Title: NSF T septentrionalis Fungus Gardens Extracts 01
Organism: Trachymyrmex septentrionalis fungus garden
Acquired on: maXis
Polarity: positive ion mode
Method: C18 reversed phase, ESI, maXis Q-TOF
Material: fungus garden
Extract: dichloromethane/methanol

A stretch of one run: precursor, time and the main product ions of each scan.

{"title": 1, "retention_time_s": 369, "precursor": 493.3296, "Mz": [184.0727, 269.0413, 285.1818, 317.2535, 355.2233, 356.2590, 363.2958, 412.2951, 413.3530, 423.0537, 439.3238, 457.3486, 475.3398, 493.3290], "int": [90, 93, 147, 105, 93, 119, 101, 127, 117, 118, 175, 94, 173, 1000]}

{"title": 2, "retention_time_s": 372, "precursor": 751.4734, "Mz": [279.2668, 291.2642, 407.3294, 408.3164, 420.3231, 425.3382, 426.3399, 437.3359, 438.3414, 443.3525, 444.3663, 589.4171, 590.4385, 711.9596], "int": [60, 65, 42, 147, 52, 1000, 336, 423, 115, 92, 54, 73, 48, 47]}

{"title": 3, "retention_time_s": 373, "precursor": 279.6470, "Mz": [181.0263, 184.0719, 192.9582, 193.9823, 195.1071, 228.9805, 229.0694, 240.0997, 241.1019, 243.1333, 249.1135, 252.1324, 258.0430, 260.0666], "int": [147, 363, 59, 76, 76, 194, 82, 1000, 74, 98, 65, 78, 69, 74]}

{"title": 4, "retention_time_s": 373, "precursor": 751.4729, "Mz": [184.0717, 279.2666, 407.3260, 408.3181, 420.3098, 425.3365, 426.3408, 437.3364, 438.3366, 539.3228, 571.4022, 572.3967, 589.4179, 711.9504], "int": [163, 135, 68, 68, 104, 1000, 261, 295, 101, 60, 101, 58, 120, 96]}

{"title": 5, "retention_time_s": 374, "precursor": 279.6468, "Mz": [181.0236, 184.0737, 185.0764, 189.0486, 219.1211, 228.9819, 232.1486, 236.9823, 237.1402, 240.0989, 241.1074, 244.0211, 258.0397, 264.1697], "int": [137, 512, 104, 103, 134, 102, 115, 221, 119, 1000, 213, 132, 190, 110]}

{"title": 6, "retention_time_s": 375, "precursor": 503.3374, "Mz": [193.1194, 203.1432, 203.1809, 247.1492, 263.1693, 283.1736, 299.2030, 319.1821, 382.2955, 383.2572, 417.2736, 435.1345, 483.2917, 501.3897], "int": [626, 905, 716, 695, 1000, 879, 574, 574, 616, 742, 658, 621, 731, 748]}

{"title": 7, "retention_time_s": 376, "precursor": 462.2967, "Mz": [182.0583, 205.1103, 209.1045, 213.1293, 249.1102, 254.1944, 285.1871, 287.2056, 295.2415, 337.2684, 338.2779, 357.2721, 383.1420, 444.3241], "int": [398, 184, 178, 185, 156, 156, 234, 221, 183, 1000, 159, 167, 183, 259]}

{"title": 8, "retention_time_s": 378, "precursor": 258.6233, "Mz": [171.1473, 186.1330, 192.9521, 193.9628, 201.0884, 210.9786, 228.9775, 240.1172, 246.9895], "int": [81, 225, 379, 379, 249, 289, 1000, 168, 399]}

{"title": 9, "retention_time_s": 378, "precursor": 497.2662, "Mz": [194.9983, 319.1943, 337.2759, 377.2631, 439.2162, 442.4880, 455.1849, 457.2308, 463.2817, 473.1935, 474.2154, 475.2090, 495.3127, 495.3517], "int": [121, 68, 345, 76, 342, 71, 313, 1000, 64, 732, 83, 108, 98, 137]}

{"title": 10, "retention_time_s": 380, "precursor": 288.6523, "Mz": [178.9686, 184.0714, 192.9541, 213.1383, 226.0036, 240.0937, 249.1850, 250.0737, 265.8947, 270.2846, 270.9583, 272.0146, 274.0069, 275.0150], "int": [115, 234, 238, 206, 113, 103, 1000, 94, 54, 163, 86, 130, 79, 100]}

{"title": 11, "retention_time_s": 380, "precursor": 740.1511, "Mz": [219.1523, 240.0986, 280.1477, 305.1612, 325.2524, 416.7128, 473.3468, 503.8313, 513.3235, 571.0661, 737.3562, 737.5014, 738.3914, 738.4982], "int": [223, 234, 1000, 242, 238, 236, 219, 287, 217, 208, 264, 464, 212, 225]}

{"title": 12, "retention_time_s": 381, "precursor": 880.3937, "Mz": [365.2253, 378.2390, 383.2361, 392.2477, 484.2983, 490.2430, 760.3405, 820.3720, 821.3790, 833.7687, 877.4605, 877.5187, 878.4374, 880.3964], "int": [101, 107, 70, 61, 63, 59, 57, 328, 203, 55, 72, 98, 63, 1000]}

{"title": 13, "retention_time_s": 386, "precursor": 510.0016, "Mz": [184.0747, 185.0848, 255.1374, 301.6809, 312.9608, 395.4829, 403.2997, 407.0533, 443.2866, 445.0471, 477.3168, 507.2635, 507.3221, 508.3300], "int": [1000, 462, 475, 455, 492, 796, 385, 441, 375, 361, 512, 405, 495, 659]}

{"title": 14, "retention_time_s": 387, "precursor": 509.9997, "Mz": [184.0750, 217.1569, 221.1933, 282.1397, 298.0759, 302.1842, 315.1226, 315.1993, 362.1170, 377.9748, 476.0482, 493.2844, 495.3093, 508.3461], "int": [1000, 441, 400, 380, 424, 393, 352, 455, 362, 397, 352, 538, 369, 390]}

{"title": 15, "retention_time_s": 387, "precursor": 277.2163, "Mz": [182.1186, 195.0910, 201.0455, 206.9107, 218.1152, 223.1301, 224.1269, 250.1422], "int": [130, 41, 69, 38, 48, 49, 1000, 55]}

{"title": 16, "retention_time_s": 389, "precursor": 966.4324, "Mz": [195.0312, 345.2473, 511.2743, 511.3199, 527.3073, 660.3235, 681.3178, 687.4631, 792.3427, 855.0366, 906.4207, 907.4197, 908.3979, 966.4294], "int": [63, 64, 62, 92, 65, 80, 70, 60, 62, 69, 349, 139, 86, 1000]}

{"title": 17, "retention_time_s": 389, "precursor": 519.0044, "Mz": [184.0746, 197.0828, 199.1527, 225.1626, 235.0951, 325.2653, 368.9644, 381.8791, 424.2797, 424.4699, 481.3305, 499.3020, 502.3260, 517.3337], "int": [1000, 171, 133, 156, 155, 161, 137, 155, 134, 237, 134, 224, 278, 483]}

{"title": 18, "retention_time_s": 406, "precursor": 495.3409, "Mz": [192.1088, 210.0812, 219.2128, 228.1103, 267.0955, 302.2642, 303.1613, 339.2043, 353.1989, 360.1966, 451.3560, 477.2736, 493.3173, 495.3428], "int": [116, 119, 138, 121, 119, 138, 125, 121, 123, 123, 123, 117, 229, 1000]}

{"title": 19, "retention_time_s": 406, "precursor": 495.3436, "Mz": [186.0672, 203.1784, 205.1572, 207.1354, 209.0906, 223.1957, 245.2253, 273.2562, 303.2332, 307.1447, 350.0459, 493.2987, 493.3278, 495.3401], "int": [114, 84, 85, 84, 83, 81, 107, 110, 89, 80, 81, 95, 96, 1000]}

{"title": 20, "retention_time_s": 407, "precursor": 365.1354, "Mz": [201.1661, 229.0389, 231.1353, 237.1133, 243.0980, 245.1601, 292.9913, 311.2695, 319.2601, 324.1411, 333.1890, 334.1186, 351.3095, 365.1358], "int": [74, 111, 113, 74, 82, 126, 84, 76, 99, 86, 89, 130, 73, 1000]}

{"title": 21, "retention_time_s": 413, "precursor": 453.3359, "Mz": [184.0709, 205.1580, 213.1641, 215.1893, 229.1906, 239.1426, 239.1880, 273.2177, 289.2061, 303.2514, 436.3221, 437.3487, 439.3549, 453.3308], "int": [545, 1000, 688, 704, 582, 667, 603, 629, 889, 661, 587, 857, 974, 646]}

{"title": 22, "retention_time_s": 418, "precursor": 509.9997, "Mz": [175.1473, 225.1350, 265.1511, 267.2131, 316.2663, 327.1150, 395.4840, 403.3191, 424.4787, 431.1062, 460.3143, 477.2501, 491.3153, 507.3094], "int": [297, 426, 286, 283, 309, 292, 1000, 303, 493, 283, 289, 289, 312, 475]}

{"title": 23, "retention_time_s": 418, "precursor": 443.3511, "Mz": [187.1486, 201.1290, 211.1424, 233.1489, 241.1933, 251.1851, 269.1894, 285.1880, 287.2016, 288.2029, 399.3340, 407.3289, 425.3449, 426.3484], "int": [620, 500, 408, 484, 434, 662, 1000, 728, 618, 448, 450, 516, 937, 568]}

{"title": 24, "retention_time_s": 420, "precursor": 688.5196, "Mz": [249.1421, 297.2784, 301.0746, 309.1909, 323.7056, 391.2469, 395.1647, 442.7882, 488.2121, 533.2512, 549.2867, 550.2397, 554.3260, 633.4691], "int": [960, 683, 746, 770, 881, 857, 675, 667, 1000, 698, 690, 873, 810, 667]}

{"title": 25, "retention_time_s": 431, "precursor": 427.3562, "Mz": [191.1043, 201.1616, 213.1618, 215.1771, 225.1613, 231.2161, 241.1992, 269.1922, 285.1804, 286.1924, 297.2201, 369.3145, 409.3468, 427.3615], "int": [281, 303, 335, 303, 327, 313, 247, 530, 341, 335, 313, 253, 347, 1000]}

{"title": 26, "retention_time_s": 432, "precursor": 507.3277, "Mz": [191.1436, 205.0820, 227.1700, 230.1100, 240.1604, 258.0646, 287.1988, 296.2899, 312.9568, 373.2407, 377.2402, 431.9570, 464.3440, 507.3302], "int": [35, 29, 45, 31, 29, 34, 28, 37, 29, 31, 28, 30, 31, 1000]}

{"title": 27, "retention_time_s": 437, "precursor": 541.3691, "Mz": [215.1272, 271.2140, 326.1133, 338.2803, 347.1967, 376.9789, 415.9038, 481.3698, 521.3122, 524.3448, 538.3499, 539.3272, 539.3669, 541.3755], "int": [170, 162, 164, 187, 150, 226, 159, 180, 137, 206, 191, 149, 230, 1000]}

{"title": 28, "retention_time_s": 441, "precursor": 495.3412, "Mz": [185.0476, 199.1444, 211.1427, 217.0497, 326.1165, 373.2225, 383.2467, 387.2140, 439.3242, 459.2702, 492.4519, 493.2811, 493.3457, 495.3426], "int": [100, 99, 108, 108, 99, 107, 115, 100, 158, 108, 98, 307, 185, 1000]}

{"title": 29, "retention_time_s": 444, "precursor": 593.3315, "Mz": [176.1202, 184.0705, 283.9940, 303.2400, 383.2644, 387.2998, 413.2568, 428.2795, 456.3441, 475.3528, 494.8108, 534.2293, 591.5283, 593.3314], "int": [166, 159, 149, 173, 144, 177, 154, 168, 156, 149, 189, 147, 208, 1000]}

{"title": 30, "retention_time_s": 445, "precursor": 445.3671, "Mz": [181.1152, 201.1578, 255.1757, 261.1945, 269.1960, 270.1897, 285.1754, 287.2102, 288.1359, 355.3078, 379.3206, 409.3538, 443.3368, 445.3619], "int": [175, 274, 153, 219, 289, 182, 187, 218, 151, 156, 156, 228, 1000, 549]}

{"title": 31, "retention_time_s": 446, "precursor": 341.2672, "Mz": [203.1156, 226.9846, 231.1621, 238.1473, 242.1047, 271.2121, 291.1751, 315.1161, 324.1830, 339.2218, 341.2637], "int": [146, 148, 198, 126, 126, 120, 177, 94, 168, 141, 1000]}

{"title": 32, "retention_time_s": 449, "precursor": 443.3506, "Mz": [187.1473, 188.1557, 189.1658, 201.1633, 231.1414, 257.1877, 265.2186, 285.1844, 287.2004, 407.3282, 425.3369, 426.3414, 427.3497, 443.3477], "int": [278, 160, 156, 157, 135, 120, 126, 129, 206, 155, 192, 198, 162, 1000]}

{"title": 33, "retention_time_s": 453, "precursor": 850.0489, "Mz": [184.0737, 203.1175, 211.1397, 224.1461, 333.2472, 555.3648, 578.7480, 677.0913, 746.4827, 761.4493, 808.0000, 809.0033, 809.9897, 847.5100], "int": [173, 32, 40, 29, 46, 37, 31, 29, 31, 28, 1000, 296, 40, 55]}

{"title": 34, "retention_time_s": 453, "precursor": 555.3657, "Mz": [184.0796, 193.1985, 203.1012, 245.1577, 260.1790, 261.1841, 381.2748, 441.2773, 529.3641, 553.2450, 553.3178, 553.3801, 553.4348, 555.3625], "int": [118, 136, 125, 227, 177, 455, 124, 127, 157, 141, 116, 182, 131, 1000]}

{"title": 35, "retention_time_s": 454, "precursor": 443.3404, "Mz": [191.1848, 201.1650, 221.2319, 222.1357, 224.1192, 226.1604, 231.2057, 241.1240, 242.2051, 284.2587, 333.8202, 350.2477, 401.1974, 443.3373], "int": [203, 85, 155, 80, 88, 81, 84, 98, 82, 106, 78, 83, 80, 1000]}

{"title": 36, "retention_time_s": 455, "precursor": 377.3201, "Mz": [171.1108, 181.1022, 184.0779, 197.1333, 209.1326, 225.1654, 236.0302, 251.1748, 252.1820, 253.1950, 300.1127, 356.1630, 360.3021, 377.3159], "int": [203, 120, 111, 139, 100, 128, 99, 194, 226, 118, 110, 100, 108, 1000]}

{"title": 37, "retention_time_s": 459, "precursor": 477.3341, "Mz": [181.1168, 188.1243, 189.1635, 203.1775, 215.1813, 243.1296, 265.2006, 303.2292, 325.2313, 341.2578, 397.3121, 398.3134, 475.4036, 477.3386], "int": [188, 165, 613, 250, 502, 184, 167, 167, 182, 163, 312, 360, 162, 1000]}

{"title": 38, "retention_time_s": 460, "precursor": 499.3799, "Mz": [175.1129, 187.1141, 189.1631, 203.1780, 219.1366, 277.1807, 405.0488, 470.2980, 470.3743, 482.3684, 496.3401, 497.3173, 497.3530, 499.3740], "int": [133, 101, 176, 229, 147, 111, 95, 160, 95, 95, 111, 163, 203, 1000]}

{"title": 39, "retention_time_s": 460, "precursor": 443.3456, "Mz": [176.1098, 180.0945, 191.1394, 197.0944, 201.1308, 227.1834, 249.1362, 265.1539, 309.2584, 317.1799, 357.2511, 380.3257, 389.2872, 441.2970], "int": [924, 1000, 890, 745, 697, 641, 752, 703, 759, 635, 641, 800, 697, 738]}

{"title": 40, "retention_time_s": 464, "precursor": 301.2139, "Mz": [172.0851, 187.1448, 201.1615, 202.1290, 202.1677, 217.2765, 225.1691, 257.2263, 258.3096, 273.1193, 274.1859, 282.1809, 283.2086, 289.1022], "int": [94, 198, 585, 115, 205, 98, 129, 1000, 130, 103, 98, 114, 99, 120]}

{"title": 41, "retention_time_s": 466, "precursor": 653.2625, "Mz": [229.1373, 485.2121, 493.2258, 517.2266, 551.2313, 561.2197, 562.2293, 565.2415, 566.2499, 567.2567, 593.2361, 594.2406, 622.2299, 653.2662], "int": [134, 100, 116, 190, 147, 139, 101, 307, 1000, 487, 234, 210, 100, 172]}

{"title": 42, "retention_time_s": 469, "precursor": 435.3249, "Mz": [187.1505, 189.1587, 191.1051, 191.1779, 201.1621, 203.1808, 213.1610, 215.1855, 229.0939, 229.1641, 233.1632, 244.1473, 269.2241, 319.2236], "int": [346, 176, 360, 209, 1000, 203, 174, 190, 188, 259, 195, 184, 235, 172]}

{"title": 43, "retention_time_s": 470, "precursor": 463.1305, "Mz": [207.0311, 225.0444, 226.0407, 227.0327, 266.9966, 267.0617, 267.9986, 281.0529, 283.0523, 285.0097, 293.2452, 299.0632, 300.0657, 301.0538], "int": [281, 737, 228, 162, 224, 158, 157, 524, 126, 211, 120, 1000, 532, 125]}

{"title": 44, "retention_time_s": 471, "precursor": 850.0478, "Mz": [184.0735, 319.1829, 331.2212, 335.2553, 377.3096, 443.3680, 675.9811, 796.5452, 807.9987, 809.0014, 809.9908, 846.5772, 847.5712, 848.5205], "int": [353, 28, 35, 38, 38, 28, 44, 40, 1000, 234, 40, 49, 43, 30]}

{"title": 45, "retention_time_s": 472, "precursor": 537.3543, "Mz": [171.1216, 191.1797, 247.1769, 251.1467, 267.1097, 269.1431, 295.2711, 477.3318, 478.3308, 479.3145, 493.3737, 495.3755, 535.3489, 537.3511], "int": [181, 205, 186, 138, 135, 147, 148, 181, 141, 172, 189, 132, 303, 1000]}

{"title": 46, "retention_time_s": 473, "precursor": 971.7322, "Mz": [191.1781, 203.1801, 247.1682, 393.3500, 409.3469, 411.3643, 412.3672, 424.2597, 437.3396, 439.3533, 495.3115, 513.3606, 514.3630, 951.6733], "int": [550, 866, 607, 461, 468, 970, 771, 461, 889, 815, 520, 1000, 414, 436]}

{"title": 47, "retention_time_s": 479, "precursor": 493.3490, "Mz": [174.1339, 177.0918, 183.0640, 184.0762, 191.1065, 200.1533, 205.1241, 229.1266, 261.1730, 273.2556, 387.3279, 439.3129, 475.3298, 477.3303], "int": [411, 1000, 306, 306, 297, 354, 389, 326, 297, 349, 588, 323, 326, 343]}

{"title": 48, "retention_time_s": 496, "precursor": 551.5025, "Mz": [239.1095, 248.1273, 273.1598, 304.1805, 323.2076, 373.2356, 410.2564, 457.1206, 493.8841, 509.3509, 521.3628, 536.3372, 541.3182, 549.4399], "int": [125, 144, 125, 141, 176, 122, 167, 167, 143, 125, 140, 149, 130, 1000]}

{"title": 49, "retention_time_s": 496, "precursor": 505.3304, "Mz": [181.1241, 182.0609, 188.1067, 208.1342, 236.1285, 245.1486, 261.2316, 271.2224, 295.2410, 332.0799, 332.1873, 335.2686, 351.3502, 392.2072], "int": [700, 491, 518, 414, 609, 445, 400, 450, 409, 482, 455, 536, 395, 1000]}

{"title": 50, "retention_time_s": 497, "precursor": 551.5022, "Mz": [184.0685, 186.0964, 219.1444, 229.1948, 251.2366, 277.1513, 339.3018, 381.1666, 391.2274, 488.3281, 491.3614, 535.3448, 549.3459, 549.4502], "int": [173, 227, 213, 204, 213, 179, 221, 179, 240, 215, 194, 258, 188, 1000]}

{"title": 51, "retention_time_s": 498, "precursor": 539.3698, "Mz": [205.1550, 213.0758, 229.1661, 245.1804, 262.1856, 265.1875, 293.1692, 395.3745, 411.2419, 433.3286, 521.3508, 524.3578, 537.3445, 539.3655], "int": [154, 153, 176, 143, 193, 122, 132, 119, 124, 115, 115, 130, 375, 1000]}

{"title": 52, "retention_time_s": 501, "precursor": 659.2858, "Mz": [207.1869, 229.0866, 401.2265, 441.5067, 479.0763, 485.3311, 527.1688, 537.3090, 570.2606, 621.4630, 624.3757, 657.3618, 657.4189, 659.2858], "int": [49, 49, 43, 46, 43, 41, 44, 44, 42, 67, 44, 44, 117, 1000]}

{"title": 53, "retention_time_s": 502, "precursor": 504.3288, "Mz": [189.1642, 190.1226, 208.1337, 218.1187, 236.1272, 249.1062, 254.1455, 255.1485, 332.1824, 388.2448, 392.2009, 444.3066, 445.3126, 504.3311], "int": [104, 123, 80, 84, 313, 105, 63, 71, 311, 81, 251, 664, 167, 1000]}

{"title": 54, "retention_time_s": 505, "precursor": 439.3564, "Mz": [175.1475, 187.1464, 189.1649, 191.1789, 201.1628, 203.1786, 215.1796, 219.1753, 233.1911, 405.3507, 421.3426, 422.3485, 423.3606, 439.3532], "int": [383, 335, 601, 334, 955, 633, 498, 432, 422, 466, 486, 320, 328, 1000]}

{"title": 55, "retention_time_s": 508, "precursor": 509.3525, "Mz": [181.0476, 197.0762, 217.1557, 243.2127, 253.1074, 365.2777, 393.3648, 411.3718, 435.3228, 436.3187, 449.3300, 451.3249, 507.3444, 509.3576], "int": [56, 84, 55, 50, 77, 52, 50, 51, 184, 59, 73, 100, 92, 1000]}

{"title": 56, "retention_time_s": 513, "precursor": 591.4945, "Mz": [187.1112, 217.2022, 281.1327, 292.2675, 473.2625, 494.4046, 507.3701, 531.2375, 532.2501, 533.2558, 534.2643, 546.4952, 572.3432, 591.4917], "int": [160, 163, 230, 201, 160, 180, 175, 361, 168, 1000, 296, 163, 162, 585]}

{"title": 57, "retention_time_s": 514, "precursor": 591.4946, "Mz": [175.1472, 198.1352, 200.0871, 249.1656, 263.1242, 309.2799, 430.1826, 487.2437, 531.2385, 532.2316, 533.2451, 564.2726, 575.4576, 591.5015], "int": [193, 223, 221, 217, 187, 266, 193, 212, 406, 238, 645, 210, 198, 1000]}

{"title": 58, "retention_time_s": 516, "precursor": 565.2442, "Mz": [187.1477, 461.2380, 476.2636, 493.2170, 494.2631, 503.2484, 504.2538, 521.2485, 522.2635, 537.2470, 563.2622, 563.3720, 563.4421, 565.2428], "int": [106, 90, 86, 130, 86, 479, 246, 397, 92, 139, 92, 85, 126, 1000]}

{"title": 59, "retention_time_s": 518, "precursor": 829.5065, "Mz": [184.0732, 519.2990, 661.3853, 703.4066, 741.4651, 743.4401, 744.4350, 783.4651, 784.4628, 811.4918, 812.5013, 825.9709, 827.9634, 829.5029], "int": [424, 344, 145, 261, 236, 317, 203, 1000, 381, 346, 164, 166, 152, 535]}

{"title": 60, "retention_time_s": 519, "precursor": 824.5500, "Mz": [184.0760, 241.1881, 333.2403, 335.2647, 349.2385, 421.3327, 613.4930, 638.4891, 743.4421, 766.5401, 783.4637, 821.5207, 821.6094, 822.5734], "int": [1000, 262, 294, 625, 231, 261, 225, 268, 449, 754, 486, 257, 242, 425]}

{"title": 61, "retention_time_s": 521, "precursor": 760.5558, "Mz": [272.2580, 273.2214, 274.2269, 274.2521, 275.2336, 278.2475, 290.2501, 308.2547, 436.3459, 528.4764, 544.4675, 597.4850, 598.4907, 599.4901], "int": [805, 320, 209, 381, 234, 228, 519, 236, 315, 251, 205, 1000, 622, 288]}

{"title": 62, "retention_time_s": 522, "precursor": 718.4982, "Mz": [195.0043, 261.2202, 304.2613, 317.2465, 335.2611, 523.4710, 524.4691, 545.4572, 559.4724, 560.4785, 575.5008, 576.5118, 658.4314, 715.4904], "int": [459, 60, 81, 70, 60, 198, 99, 66, 1000, 423, 175, 96, 132, 51]}

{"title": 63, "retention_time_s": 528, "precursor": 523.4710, "Mz": [184.0667, 199.1424, 210.0445, 240.8329, 251.0429, 303.1347, 320.0965, 333.2749, 341.2444, 375.2780, 448.1526, 479.3474, 521.2759, 521.3588], "int": [169, 344, 195, 189, 175, 161, 165, 177, 167, 171, 199, 232, 181, 1000]}

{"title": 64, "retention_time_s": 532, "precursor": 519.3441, "Mz": [459.3232, 460.3244, 461.3293, 519.3451], "int": [859, 261, 31, 1000]}

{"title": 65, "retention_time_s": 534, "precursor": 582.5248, "Mz": [179.1065, 255.1566, 347.2908, 348.2979, 353.2450, 359.2858, 397.2859, 464.1531, 483.4256, 544.4172, 579.3831, 579.4489, 579.5006, 580.4193], "int": [206, 196, 1000, 312, 162, 198, 169, 201, 235, 176, 230, 180, 163, 246]}

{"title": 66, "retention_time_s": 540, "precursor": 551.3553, "Mz": [185.0777, 186.0828, 210.0751, 221.0430, 320.1787, 349.1571, 379.2136, 438.2178, 439.2278, 440.2291, 491.3294, 492.3419, 549.3442, 551.3613], "int": [338, 85, 83, 138, 89, 85, 296, 87, 302, 91, 418, 195, 94, 1000]}

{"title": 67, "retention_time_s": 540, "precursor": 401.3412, "Mz": [189.1229, 199.0222, 207.2106, 213.1811, 216.1824, 221.1546, 253.1898, 259.2498, 271.2457, 365.3232, 366.3310, 367.3312, 383.3262, 401.3446], "int": [121, 110, 175, 135, 122, 105, 124, 150, 124, 444, 116, 255, 382, 1000]}

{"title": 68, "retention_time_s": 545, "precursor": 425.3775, "Mz": [189.1626, 201.1633, 203.1826, 207.1749, 215.1818, 217.1949, 241.1968, 243.2112, 247.2041, 271.2486, 337.2915, 407.3666, 409.3400, 425.3807], "int": [676, 771, 939, 574, 712, 829, 610, 982, 729, 610, 582, 630, 1000, 949]}

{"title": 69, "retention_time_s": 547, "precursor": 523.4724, "Mz": [207.2048, 217.2023, 461.3409, 462.3408, 463.3550, 493.3280, 509.3579, 509.3865, 521.3582, 521.4852, 523.4705], "int": [30, 23, 245, 64, 34, 20, 32, 23, 1000, 22, 47]}

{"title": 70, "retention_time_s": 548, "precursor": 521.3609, "Mz": [217.1666, 222.1125, 287.1116, 411.3343, 412.3292, 421.3518, 439.3546, 461.3368, 462.3419, 488.3391, 493.3516, 518.5670, 519.3450, 521.3585], "int": [14, 14, 13, 22, 19, 10, 12, 120, 65, 14, 13, 10, 15, 1000]}

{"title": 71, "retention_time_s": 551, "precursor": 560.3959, "Mz": [181.0834, 195.1370, 197.0790, 210.0970, 234.1131, 334.1221, 387.2272, 446.2508, 447.2516, 448.2614, 500.3698, 558.3724, 558.4838, 560.3903], "int": [130, 149, 284, 125, 253, 202, 142, 952, 406, 693, 154, 921, 197, 1000]}

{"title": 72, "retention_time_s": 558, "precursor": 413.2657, "Mz": [171.1199, 185.1306, 187.1452, 189.0186, 213.1628, 227.1853, 255.2105, 256.2132, 301.1393, 302.1459, 395.3675, 396.3664, 411.3588, 413.2632], "int": [84, 72, 56, 332, 170, 87, 103, 106, 1000, 145, 333, 92, 56, 571]}

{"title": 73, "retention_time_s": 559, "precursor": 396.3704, "Mz": [173.1326, 187.1515, 199.1497, 200.1495, 213.1681, 215.1800, 227.1771, 241.1957, 255.2144, 275.2737, 289.2872, 299.2757, 302.2992, 396.3746], "int": [426, 303, 1000, 583, 640, 285, 705, 526, 690, 310, 281, 271, 271, 986]}

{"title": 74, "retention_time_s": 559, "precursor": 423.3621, "Mz": [177.1647, 187.1474, 199.1517, 201.1623, 205.2048, 217.1553, 217.1923, 239.1396, 255.2112, 271.2435, 327.2678, 405.3464, 409.3438, 423.3565], "int": [454, 1000, 495, 707, 470, 613, 519, 578, 433, 511, 489, 417, 567, 605]}

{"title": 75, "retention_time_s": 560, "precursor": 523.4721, "Mz": [176.0537, 299.0738, 303.1607, 435.1342, 461.3370, 463.3512, 464.3518, 493.3338, 503.3430, 505.3679, 506.3637, 520.3613, 521.3557, 523.4745], "int": [212, 180, 208, 242, 186, 370, 238, 212, 261, 1000, 329, 232, 501, 265]}

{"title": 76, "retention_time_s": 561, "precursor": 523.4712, "Mz": [171.1207, 210.1039, 225.2185, 245.2225, 272.1777, 307.2378, 326.2771, 461.3335, 463.3580, 481.3361, 483.3338, 505.3627, 506.3708, 521.3575], "int": [126, 122, 126, 145, 148, 118, 120, 166, 537, 224, 124, 1000, 271, 415]}

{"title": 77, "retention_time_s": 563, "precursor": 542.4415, "Mz": [176.0930, 366.3725, 395.2371, 491.3839, 506.4145, 507.3427, 507.4225, 524.4289, 525.4302, 526.4304, 539.3987, 539.4493, 540.3909, 542.4460], "int": [152, 104, 103, 99, 250, 211, 92, 1000, 400, 116, 107, 89, 91, 798]}

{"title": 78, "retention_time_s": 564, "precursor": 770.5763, "Mz": [184.0719, 272.2351, 273.2167, 290.2458, 291.2477, 300.2916, 308.2587, 364.3233, 388.2444, 420.3484, 438.3592, 572.4975, 590.5084, 768.5210], "int": [611, 298, 464, 1000, 421, 618, 188, 238, 392, 915, 244, 302, 304, 368]}

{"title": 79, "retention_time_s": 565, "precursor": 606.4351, "Mz": [189.1270, 217.1195, 235.1341, 258.1481, 276.1582, 277.1637, 322.1646, 323.1748, 336.1800, 337.1856, 364.1768, 434.2881, 494.3119, 606.4313], "int": [185, 395, 333, 521, 1000, 253, 756, 146, 500, 188, 225, 566, 163, 274]}

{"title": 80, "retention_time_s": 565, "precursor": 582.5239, "Mz": [281.1617, 291.1382, 347.2958, 348.2975, 402.3448, 427.3547, 441.3741, 467.2678, 483.4196, 484.4189, 523.3576, 525.3929, 579.3866, 580.3934], "int": [82, 84, 1000, 336, 78, 87, 95, 91, 333, 150, 104, 72, 275, 314]}

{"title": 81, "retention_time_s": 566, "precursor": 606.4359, "Mz": [217.1170, 235.1310, 258.1511, 259.1507, 276.1606, 294.1718, 322.1639, 323.1672, 336.1801, 364.1743, 434.2888, 435.2841, 547.2662, 606.4353], "int": [236, 283, 438, 177, 1000, 174, 366, 182, 500, 196, 778, 184, 168, 333]}

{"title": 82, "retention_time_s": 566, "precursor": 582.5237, "Mz": [205.1330, 266.0549, 347.2979, 348.3010, 415.3622, 428.3658, 467.2664, 467.3816, 469.2538, 483.4154, 562.5830, 579.3809, 580.3903, 580.4438], "int": [89, 88, 1000, 343, 260, 104, 120, 156, 94, 228, 87, 605, 388, 181]}

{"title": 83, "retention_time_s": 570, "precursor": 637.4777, "Mz": [177.0542, 223.1446, 251.1411, 269.1511, 307.1951, 353.2092, 363.2678, 381.2762, 423.2842, 441.2982, 465.3345, 553.4183, 577.4600, 637.4692], "int": [368, 540, 280, 719, 266, 327, 463, 1000, 460, 471, 556, 450, 485, 436]}

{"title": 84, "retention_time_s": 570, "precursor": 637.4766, "Mz": [223.1456, 251.1362, 269.1466, 311.1547, 353.2081, 363.2612, 381.2738, 382.2802, 423.2857, 441.2918, 465.3320, 466.3335, 525.3506, 553.4135], "int": [613, 308, 728, 311, 544, 492, 1000, 385, 758, 560, 597, 407, 314, 598]}

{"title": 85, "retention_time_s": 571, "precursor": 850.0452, "Mz": [309.1332, 369.1519, 370.1638, 579.3659, 675.9785, 786.5219, 791.5408, 807.9989, 808.0814, 808.9969, 846.5290, 846.6325, 847.5412, 848.5387], "int": [45, 28, 29, 23, 22, 22, 22, 1000, 27, 108, 42, 44, 67, 36]}

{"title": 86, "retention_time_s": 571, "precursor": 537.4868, "Mz": [234.1073, 255.0682, 267.0037, 268.1666, 274.2582, 287.2415, 323.1623, 401.3521, 423.3724, 462.3843, 477.3690, 480.3783, 534.4992, 535.3862], "int": [270, 253, 237, 259, 226, 280, 229, 234, 278, 240, 1000, 261, 402, 315]}

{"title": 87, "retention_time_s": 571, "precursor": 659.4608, "Mz": [181.1276, 221.0845, 239.0843, 284.2483, 357.2622, 443.3212, 466.3414, 547.3323, 577.4615, 599.4384, 600.4447, 639.2421, 657.4537, 659.4659], "int": [143, 130, 130, 139, 108, 222, 128, 204, 247, 692, 184, 137, 130, 1000]}

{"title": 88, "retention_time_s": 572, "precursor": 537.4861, "Mz": [207.0672, 217.1569, 227.1425, 255.0843, 282.2786, 286.0682, 295.2017, 299.2056, 336.3358, 477.3723, 478.3965, 498.3733, 535.3826, 537.4910], "int": [228, 237, 223, 295, 491, 240, 203, 196, 196, 1000, 399, 201, 363, 848]}

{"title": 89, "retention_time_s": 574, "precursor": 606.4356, "Mz": [217.1215, 258.1502, 276.1603, 277.1590, 280.1517, 304.1552, 305.1560, 322.1650, 323.1703, 434.2901, 435.2920, 546.4163, 547.4182, 606.4269], "int": [43, 58, 328, 44, 43, 191, 46, 1000, 184, 227, 55, 86, 47, 71]}

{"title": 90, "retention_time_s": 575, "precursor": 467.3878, "Mz": [173.1297, 175.1475, 187.1492, 189.1643, 191.1794, 192.1850, 201.1662, 203.1783, 207.1717, 215.1773, 217.1955, 245.2281, 407.3678, 425.3803], "int": [66, 152, 169, 454, 1000, 98, 173, 461, 72, 171, 537, 106, 285, 81]}

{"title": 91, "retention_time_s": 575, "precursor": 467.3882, "Mz": [187.1471, 189.1622, 191.1789, 192.1815, 201.1647, 203.1796, 213.1667, 215.1800, 217.1946, 218.1970, 229.1921, 231.2060, 337.2844, 407.3674], "int": [200, 588, 1000, 197, 216, 432, 108, 164, 656, 138, 136, 143, 107, 179]}
